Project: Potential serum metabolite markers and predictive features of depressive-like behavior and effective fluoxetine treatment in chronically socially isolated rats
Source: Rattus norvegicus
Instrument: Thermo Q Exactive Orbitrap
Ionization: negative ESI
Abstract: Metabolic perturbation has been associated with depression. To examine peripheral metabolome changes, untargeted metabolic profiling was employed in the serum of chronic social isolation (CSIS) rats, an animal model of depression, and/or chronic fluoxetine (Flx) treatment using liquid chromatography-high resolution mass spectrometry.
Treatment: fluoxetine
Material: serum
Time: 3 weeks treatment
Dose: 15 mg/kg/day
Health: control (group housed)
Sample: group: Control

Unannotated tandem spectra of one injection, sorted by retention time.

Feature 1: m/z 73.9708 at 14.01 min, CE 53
[51.3432, 56]
[54.4315, 77]
[66.5537, 67]
[73.9709, 100]

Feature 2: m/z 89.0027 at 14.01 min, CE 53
[71.0139, 100]
[87.0095, 64]

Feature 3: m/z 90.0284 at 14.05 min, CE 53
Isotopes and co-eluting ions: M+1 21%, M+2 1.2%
[63.3004, 4]
[69.6088, 4]
[72.0170, 4]
[79.4844, 4]
[85.4302, 4]
[90.0285, 100]

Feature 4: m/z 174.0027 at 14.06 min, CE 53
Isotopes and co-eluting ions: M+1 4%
[61.9883, 100]
[70.4054, 8]
[70.8276, 8]
[73.6236, 7]
[91.9726, 8]
[102.4739, 9]
[127.0865, 8]

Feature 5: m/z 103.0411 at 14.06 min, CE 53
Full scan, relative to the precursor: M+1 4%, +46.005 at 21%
[54.0835, 50]
[56.2912, 55]
[62.2564, 69]
[65.2576, 51]
[72.0090, 70]
[74.0251, 100]
[87.1938, 63]

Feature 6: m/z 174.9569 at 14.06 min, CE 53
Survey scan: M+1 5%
[50.3215, 50]
[50.9640, 53]
[79.5310, 57]
[83.7215, 70]
[84.4482, 53]
[101.1818, 55]
[111.5706, 68]
[118.9679, 79]
[146.9626, 100]

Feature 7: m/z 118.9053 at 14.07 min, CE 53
[71.5948, 81]
[80.1479, 76]
[104.3578, 100]
[111.5725, 82]

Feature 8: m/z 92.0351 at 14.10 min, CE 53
[51.0282, 4]
[59.3901, 4]
[92.0353, 100]

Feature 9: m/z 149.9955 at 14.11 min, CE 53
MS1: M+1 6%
[54.0286, 76]
[63.3357, 68]
[74.1839, 78]
[100.0815, 79]
[116.7288, 68]
[149.9943, 100]

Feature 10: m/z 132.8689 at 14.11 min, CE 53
[51.2092, 5]
[53.8463, 5]
[69.7394, 6]
[115.0065, 7]
[118.4849, 6]
[132.8691, 100]

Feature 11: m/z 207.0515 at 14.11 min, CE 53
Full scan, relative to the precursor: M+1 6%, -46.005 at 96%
[56.7405, 74]
[58.4910, 67]
[97.7997, 72]
[156.7372, 72]
[161.0467, 100]
[178.9379, 87]

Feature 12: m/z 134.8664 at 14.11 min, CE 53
[54.0683, 6]
[71.0141, 11]
[72.9930, 8]
[75.0089, 51]
[134.8667, 100]

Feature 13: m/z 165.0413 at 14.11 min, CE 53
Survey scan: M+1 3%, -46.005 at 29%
[75.0089, 100]
[91.0675, 30]
[112.1152, 30]
[165.0413, 72]

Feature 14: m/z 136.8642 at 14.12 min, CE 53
[51.9783, 20]
[86.9419, 26]
[93.0356, 83]
[100.9879, 22]
[136.8641, 100]

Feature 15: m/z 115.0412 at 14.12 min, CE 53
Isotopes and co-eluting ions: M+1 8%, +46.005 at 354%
[55.1510, 100]
[57.2959, 95]

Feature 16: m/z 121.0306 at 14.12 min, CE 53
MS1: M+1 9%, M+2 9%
[57.4026, 17]
[64.9342, 17]
[96.2209, 19]
[96.5392, 19]
[121.0304, 100]

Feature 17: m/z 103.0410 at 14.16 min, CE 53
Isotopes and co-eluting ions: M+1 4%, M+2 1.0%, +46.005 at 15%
[57.0346, 58]
[59.0137, 100]
[69.0860, 23]
[73.0296, 60]
[103.0412, 75]

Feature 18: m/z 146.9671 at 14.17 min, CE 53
[58.9587, 11]
[61.9884, 100]
[71.9431, 9]
[89.0252, 17]
[102.9499, 12]
[126.8966, 12]

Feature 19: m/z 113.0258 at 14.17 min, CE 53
[55.8710, 7]
[56.8566, 6]
[61.4388, 7]
[68.9958, 100]
[85.0299, 16]
[110.0899, 8]

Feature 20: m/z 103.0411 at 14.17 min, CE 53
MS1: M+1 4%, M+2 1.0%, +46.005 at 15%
[59.0134, 78]
[69.9265, 88]
[80.5129, 100]
[85.6465, 88]
[87.9798, 79]

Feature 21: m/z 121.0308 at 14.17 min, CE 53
[57.2652, 34]
[59.4804, 31]
[94.0307, 100]

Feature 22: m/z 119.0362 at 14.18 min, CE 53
[59.0136, 100]
[63.2954, 83]
[63.7733, 95]
[63.9075, 79]
[67.4027, 80]
[77.4904, 84]
[78.3043, 84]
[81.8064, 86]

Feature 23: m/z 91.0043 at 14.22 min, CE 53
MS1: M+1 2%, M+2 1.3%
[55.3724, 91]
[57.3861, 100]
[64.9292, 99]

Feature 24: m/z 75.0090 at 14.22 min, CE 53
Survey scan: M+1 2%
[61.4091, 7]
[63.5839, 8]
[71.5183, 7]
[72.9935, 9]
[75.0090, 100]

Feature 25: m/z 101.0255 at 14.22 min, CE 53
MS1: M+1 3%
[59.0138, 91]
[61.9306, 52]
[72.0964, 53]
[73.0297, 100]
[76.0919, 53]
[81.0295, 66]
[101.0256, 92]

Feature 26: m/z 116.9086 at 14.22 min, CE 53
[59.0137, 27]
[91.9746, 100]
[99.9267, 75]

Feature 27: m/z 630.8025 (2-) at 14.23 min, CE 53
[96.3525, 83]
[110.5885, 68]
[114.5195, 81]
[134.9723, 75]
[154.3105, 74]
[171.0557, 68]
[180.0029, 66]
[197.7984, 84]
[255.4665, 100]
[388.1510, 85]
[618.6307, 77]
[736.2991, 87]

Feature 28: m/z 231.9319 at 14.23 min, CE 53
[51.2761, 74]
[52.5123, 63]
[53.7557, 69]
[57.8781, 65]
[133.4300, 90]
[138.1988, 74]
[139.9865, 100]
[174.4729, 76]

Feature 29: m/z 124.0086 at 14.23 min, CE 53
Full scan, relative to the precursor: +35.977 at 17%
[56.8566, 16]
[68.6972, 18]
[72.2321, 17]
[73.8422, 16]
[78.5268, 16]
[79.9577, 100]
[82.2004, 17]
[98.1143, 17]
[98.5277, 19]
[124.0088, 51]

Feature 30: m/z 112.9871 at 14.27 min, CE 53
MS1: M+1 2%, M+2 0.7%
[68.9958, 100]
[71.5993, 6]
[95.3958, 6]

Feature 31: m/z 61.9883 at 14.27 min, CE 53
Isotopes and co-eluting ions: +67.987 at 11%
[61.9883, 100]

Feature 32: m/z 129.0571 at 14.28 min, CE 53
[70.9692, 42]
[84.9436, 100]
[116.1071, 50]
[124.1340, 46]

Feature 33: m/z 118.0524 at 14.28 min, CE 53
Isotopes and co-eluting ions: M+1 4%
[72.0092, 69]
[73.3065, 23]
[74.0248, 100]
[112.8178, 23]

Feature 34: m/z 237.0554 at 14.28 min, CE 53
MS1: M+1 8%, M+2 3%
[55.0708, 69]
[63.9623, 72]
[115.0846, 71]
[129.1056, 89]
[145.0634, 100]

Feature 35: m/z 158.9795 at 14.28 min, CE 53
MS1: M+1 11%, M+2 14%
[53.8713, 62]
[60.5966, 75]
[75.5017, 74]
[86.4166, 78]
[91.9770, 94]
[97.3681, 85]
[112.3879, 94]
[131.9859, 100]
[140.3418, 78]

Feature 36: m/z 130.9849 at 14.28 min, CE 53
[59.9487, 24]
[74.9940, 61]
[85.0664, 42]
[102.9898, 100]

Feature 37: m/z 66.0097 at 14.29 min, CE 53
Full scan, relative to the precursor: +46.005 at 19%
[54.5211, 5]
[56.7996, 6]
[63.3085, 7]
[66.0098, 100]

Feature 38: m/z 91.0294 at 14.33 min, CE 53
[51.2086, 25]
[54.7973, 23]
[81.3843, 38]
[84.8348, 30]
[91.0296, 100]

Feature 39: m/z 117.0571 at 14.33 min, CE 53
[54.0299, 34]
[71.0504, 58]
[73.0296, 53]
[86.8888, 51]
[99.9269, 100]
[117.0574, 74]

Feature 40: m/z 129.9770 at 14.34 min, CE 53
[56.8008, 44]
[61.9882, 100]
[71.8240, 49]
[110.3669, 60]

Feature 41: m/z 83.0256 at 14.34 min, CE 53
[56.4328, 50]
[62.6895, 52]
[66.0713, 59]
[71.4909, 56]
[83.0254, 100]

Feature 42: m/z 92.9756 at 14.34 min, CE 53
[51.3898, 48]
[59.7494, 52]
[65.0146, 100]
[76.0989, 55]

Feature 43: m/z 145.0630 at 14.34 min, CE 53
[57.1092, 81]
[61.2745, 79]
[63.8660, 75]
[74.9073, 80]
[90.9217, 100]

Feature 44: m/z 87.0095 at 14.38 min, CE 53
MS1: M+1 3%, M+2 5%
[50.7528, 15]
[54.4055, 15]
[78.5663, 18]
[78.8172, 17]
[81.9597, 19]
[87.0093, 100]

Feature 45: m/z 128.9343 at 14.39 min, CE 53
[70.3028, 86]
[82.4185, 95]
[84.9432, 87]
[94.1968, 100]
[98.8894, 81]

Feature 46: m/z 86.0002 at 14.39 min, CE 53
[52.0121, 19]
[54.0589, 20]
[54.8968, 19]
[86.0001, 100]

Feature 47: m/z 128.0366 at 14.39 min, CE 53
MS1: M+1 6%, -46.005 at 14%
[92.1920, 34]
[96.0802, 42]
[96.4056, 31]
[99.0475, 42]
[128.0367, 100]

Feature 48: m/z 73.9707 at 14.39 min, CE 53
[61.3180, 100]

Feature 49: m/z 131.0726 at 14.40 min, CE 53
[74.9941, 56]
[85.0665, 34]
[102.9898, 100]
[119.0972, 24]
[131.0735, 28]

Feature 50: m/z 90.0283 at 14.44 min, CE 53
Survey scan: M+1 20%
[55.3298, 4]
[61.6782, 5]
[61.7701, 5]
[62.8841, 4]
[66.3793, 4]
[70.4379, 5]
[72.0175, 4]
[90.0284, 100]

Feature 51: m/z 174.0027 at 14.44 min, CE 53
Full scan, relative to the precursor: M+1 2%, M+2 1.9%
[61.9883, 100]
[89.0250, 4]
[100.0855, 3]
[139.1057, 3]

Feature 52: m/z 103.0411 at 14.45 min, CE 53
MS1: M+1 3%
[50.1471, 57]
[51.3778, 51]
[55.9034, 53]
[74.0250, 100]
[75.4937, 58]
[84.7865, 69]
[86.0008, 65]

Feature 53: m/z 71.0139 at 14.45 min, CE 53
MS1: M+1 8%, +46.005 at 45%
[57.7777, 40]
[71.0140, 100]

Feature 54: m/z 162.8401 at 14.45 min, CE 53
[96.8716, 83]
[130.0464, 100]
[155.0370, 92]
[162.8407, 87]

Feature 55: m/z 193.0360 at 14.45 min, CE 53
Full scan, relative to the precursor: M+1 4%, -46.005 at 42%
[70.1756, 67]
[89.3403, 77]
[91.9737, 79]
[141.3866, 73]
[148.5068, 100]
[191.0051, 72]

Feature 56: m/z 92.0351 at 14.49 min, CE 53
[53.7478, 5]
[54.3551, 6]
[81.4814, 6]
[85.5480, 6]
[90.0193, 7]
[92.0354, 100]

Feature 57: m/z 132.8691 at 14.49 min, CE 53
[55.5943, 7]
[88.3649, 9]
[132.8692, 100]

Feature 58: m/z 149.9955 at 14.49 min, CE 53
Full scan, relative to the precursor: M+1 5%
[56.2798, 88]
[58.0092, 98]
[58.9345, 100]
[82.8038, 100]
[88.4804, 88]

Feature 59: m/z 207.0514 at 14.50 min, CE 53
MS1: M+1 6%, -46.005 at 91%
[50.2681, 66]
[54.4876, 79]
[56.3914, 76]
[57.4045, 73]
[73.1502, 74]
[80.0800, 76]
[81.4793, 83]
[98.0267, 100]
[128.2584, 96]

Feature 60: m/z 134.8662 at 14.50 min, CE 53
[55.7709, 8]
[57.2405, 9]
[73.9254, 7]
[75.0090, 17]
[103.4140, 9]
[134.8669, 100]
